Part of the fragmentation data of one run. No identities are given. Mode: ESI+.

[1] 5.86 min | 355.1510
355.1481:100 353.2191:11 277.2151:10 142.9373:10 297.2991:10 190.9557:10 332.3127:8 336.3190:8 331.2245:7 353.2759:7 276.2024:7 296.2905:6 329.1931:6 337.2841:6 261.0989:6 282.8846:5 263.2439:5 276.2294:3 296.3351:2 331.3008:2

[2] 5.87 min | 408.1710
385.1551:100 367.1531:52 287.1931:38 387.1563:27 349.1317:23 386.1689:21 303.1516:20 223.1375:16 241.1434:15 369.8779:15 368.1573:15 319.1890:15 305.1961:14 352.8719:14 397.8248:14 133.0895:14 387.7177:14 398.3554:14 149.1326:13 304.1848:13 345.3235:13 194.1292:12 239.0590:12 353.1968:11 258.8744:11 286.1566:11 346.1451:11 397.0662:11

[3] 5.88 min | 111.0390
99.0115:100 88.0199:18

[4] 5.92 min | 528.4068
162.1173:100 498.4883:95 511.3824:83 117.0902:79 480.5692:63 519.7833:56 273.0898:54 404.2710:54 149.0913:54 103.0753:53 95.0157:51 111.0758:50 184.0703:50 418.1630:50 440.1751:50 483.4856:50 452.3706:49 513.3918:48 449.5058:47 205.1408:46 519.0004:46 356.2266:44 389.2778:44 209.1560:41 133.0860:41 488.3203:40 512.3815:40 314.1808:39

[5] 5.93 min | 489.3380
489.3423:100 487.3515:10 178.1131:9 132.1096:8 163.0249:7 487.3050:7 103.0728:7 467.2766:7 447.2511:7 233.0397:7 377.0973:7 113.1166:7 207.1721:6 378.8465:6 487.8080:6 358.0479:6 387.1668:6 209.0447:6 211.0711:6 223.8479:6 428.0062:5 467.4086:5 260.1064:5 239.0532:5 307.1562:5 332.8847:4 471.0920:4 486.3535:4

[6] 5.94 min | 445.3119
445.3093:100 392.3534:19 443.3055:17 420.3512:17 357.8680:16 363.1593:15 243.8646:14 304.7115:14 316.8445:14 265.2019:13 202.1677:12 322.0204:12 345.1926:12 387.2070:12 341.1913:12 103.0766:11 410.1636:11 419.8360:11 423.1776:11 217.1550:11 386.8893:11 164.0513:11 421.1359:10 385.8086:10 202.9976:9 428.8312:9 163.0662:9 201.1515:9

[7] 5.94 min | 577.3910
577.3930:100 117.0912:74 152.0570:41 326.6573:37 563.9152:36 233.0661:34 440.2289:34 460.0779:34 429.3042:33 553.4267:32 199.0953:32 173.1307:31 522.8002:31 548.9564:31 550.4348:30 279.8271:30 435.8430:29 575.0256:29 331.8876:29 232.0930:28 207.0520:27 133.0841:27 143.0944:26 575.3539:26 385.2776:26 175.0949:25 321.6698:25 187.1461:25

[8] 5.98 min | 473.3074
473.3127:100 134.0126:8 419.3210:8 309.2842:7 322.8274:7 406.3551:7 290.1484:6 262.1246:6 357.2535:6 471.4897:6 117.0892:5 414.3727:5 471.2809:5 211.0491:5 285.2434:5 292.2859:5 251.0834:5 189.0436:4 419.1884:4 428.2740:4 101.0604:4 457.1136:4 219.1608:4 275.2025:4 373.1700:4 454.3074:3 438.9524:3 454.5272:3

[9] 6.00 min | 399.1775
399.1795:100 397.2922:13 232.1250:5 397.3348:4 203.0879:4 292.9034:4 358.8807:4 301.9185:3 233.0946:3 219.0631:3 350.8688:3 227.1972:3 176.0701:3 289.1501:3 393.1742:3 296.2971:3 185.1321:3 353.0093:3 173.0159:3 397.2111:3 397.3611:2 301.1917:2 396.3524:2 283.0980:2 359.1648:2 386.9024:2 359.2459:2 169.0601:2

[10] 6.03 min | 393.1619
297.2391:100 261.1677:86 331.2065:52 298.2419:46 349.2289:46 223.1339:46 269.1801:42 243.1649:41 287.1967:41 373.2842:37 201.0705:36 224.9662:35 250.8798:35 242.9888:32 123.1066:32 297.2915:30 351.3115:30 313.2183:29 352.0219:29 374.2264:28 303.3387:26 184.1750:20 368.9206:20 268.1648:19 389.8884:18 333.2431:17 376.4136:17 272.1518:17

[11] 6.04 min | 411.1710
411.1715:100 331.2127:25 261.1709:21 349.2289:20 393.1667:18 225.1590:12 259.1563:12 313.2047:11 305.1988:8 243.1613:8 279.1863:7 332.2155:6 262.1939:6 287.1889:5 394.1606:5 289.2029:5 329.1813:4 350.2306:4 252.1238:4 242.1496:4 395.1928:4 393.2103:4 269.1754:4 311.1928:4 393.3205:4 404.1913:3 241.1484:3 363.2218:3

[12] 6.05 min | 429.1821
411.1730:100 412.1795:24 331.2148:17 393.1570:17 349.2217:11 305.1987:11 287.1838:11 427.2679:11 241.1431:9 394.1634:9 427.1015:8 313.2018:7 182.9269:7 225.1591:7 324.3150:7 253.1955:6 354.0024:6 335.2701:6 195.0936:6 260.1578:6 411.2415:5 419.3857:5 293.2166:5 311.1950:5 303.1826:5 347.1725:5 248.9113:5 350.3815:5

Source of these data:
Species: Homo sapiens
Instrument: maXis
Clinical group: healthy
Material: facial skin swab
Extract: ethanol-water 1:1
Method: C18 reverse phase, ESI positive, maXis
Project: Shiseido skin samples
Repository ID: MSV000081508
